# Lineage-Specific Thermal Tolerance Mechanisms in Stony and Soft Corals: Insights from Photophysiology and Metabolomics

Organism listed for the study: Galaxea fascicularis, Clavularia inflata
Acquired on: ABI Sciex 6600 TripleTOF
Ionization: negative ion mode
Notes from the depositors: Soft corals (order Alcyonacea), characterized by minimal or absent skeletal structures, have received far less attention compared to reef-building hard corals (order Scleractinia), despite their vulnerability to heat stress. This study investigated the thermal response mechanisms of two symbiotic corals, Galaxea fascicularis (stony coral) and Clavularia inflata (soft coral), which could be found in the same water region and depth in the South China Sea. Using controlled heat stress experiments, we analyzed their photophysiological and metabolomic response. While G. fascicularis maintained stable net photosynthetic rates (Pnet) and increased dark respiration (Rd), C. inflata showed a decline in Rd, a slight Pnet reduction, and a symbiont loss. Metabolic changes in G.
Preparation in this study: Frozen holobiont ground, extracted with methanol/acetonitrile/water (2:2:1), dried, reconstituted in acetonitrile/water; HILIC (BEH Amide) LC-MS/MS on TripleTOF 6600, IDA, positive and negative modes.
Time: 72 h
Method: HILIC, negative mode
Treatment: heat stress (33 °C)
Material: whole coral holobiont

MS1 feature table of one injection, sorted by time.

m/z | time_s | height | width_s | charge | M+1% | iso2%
675.129 | 160 | 5.9e3 | 7 | 1 | 63 | -
575.178 | 160 | 5.6e3 | 3 | - | - | -
1089.452 | 160 | 4.6e3 | 2 | - | - | -
579.188 | 160 | 3.5e3 | 2 | - | - | -
893.499 | 160 | 3.1e3 | 5 | - | - | -
1023.510 | 160 | 1.8e4 | 4 | 1 | 54 | -
343.061 | 160 | 9.3e3 | 9 | - | - | -
397.141 | 160 | 7.7e3 | 2 | - | - | -
577.183 | 160 | 7.6e3 | 3 | - | - | -
228.994 | 160 | 7.5e3 | 15 | - | - | -
675.138 | 160 | 6.9e3 | 5 | 1 | 55 | -
480.203 | 160 | 2.4e3 | 7 | - | - | -
341.064 | 161 | 2.4e4 | 10 | - | - | -
658.383 | 161 | 2.1e4 | 3 | 1 | 33 | 38
217.028 | 161 | 1.9e4 | 14 | - | - | -
144.869 | 161 | 1.7e4 | 20 | - | - | -
146.866 | 161 | 1.7e4 | 22 | - | - | -
627.281 | 161 | 1.1e4 | 3 | 1 | 28 | -
325.201 | 161 | 9.7e3 | 20 | - | - | -
871.515 | 161 | 9.6e3 | 3 | - | - | -
258.921 | 161 | 9.5e3 | 17 | - | - | -
991.519 | 161 | 8.0e3 | 5 | 1 | 64 | -
148.863 | 161 | 6.6e3 | 19 | - | - | -
981.498 | 161 | 6.0e3 | 10 | - | - | -
272.000 | 161 | 5.2e3 | 21 | - | - | -
873.518 | 161 | 3.1e3 | 3 | - | - | -
1005.539 | 161 | 2.8e3 | 8 | - | - | -
999.506 | 162 | 2.8e4 | 5 | 1 | 55 | 59
337.122 | 162 | 2.5e4 | 3 | 1 | 16 | -
1007.511 | 162 | 9.5e3 | 10 | 1 | 63 | -
578.344 | 162 | 7.0e3 | 4 | 1 | 32 | -
373.101 | 162 | 4.1e3 | 8 | - | - | -
800.534 | 162 | 2.8e3 | 9 | - | - | -
608.389 | 162 | 2.5e3 | 5 | - | - | -
640.374 | 162 | 1.0e4 | 3 | 1 | 34 | -
997.497 | 162 | 7.8e3 | 5 | 1 | 53 | -
650.474 | 162 | 5.2e3 | 3 | - | - | -
1041.516 | 162 | 4.7e3 | 6 | 1 | 53 | 49
621.431 | 162 | 4.7e3 | 3 | - | - | -
621.176 | 162 | 4.5e3 | 4 | 1 | 34 | 95
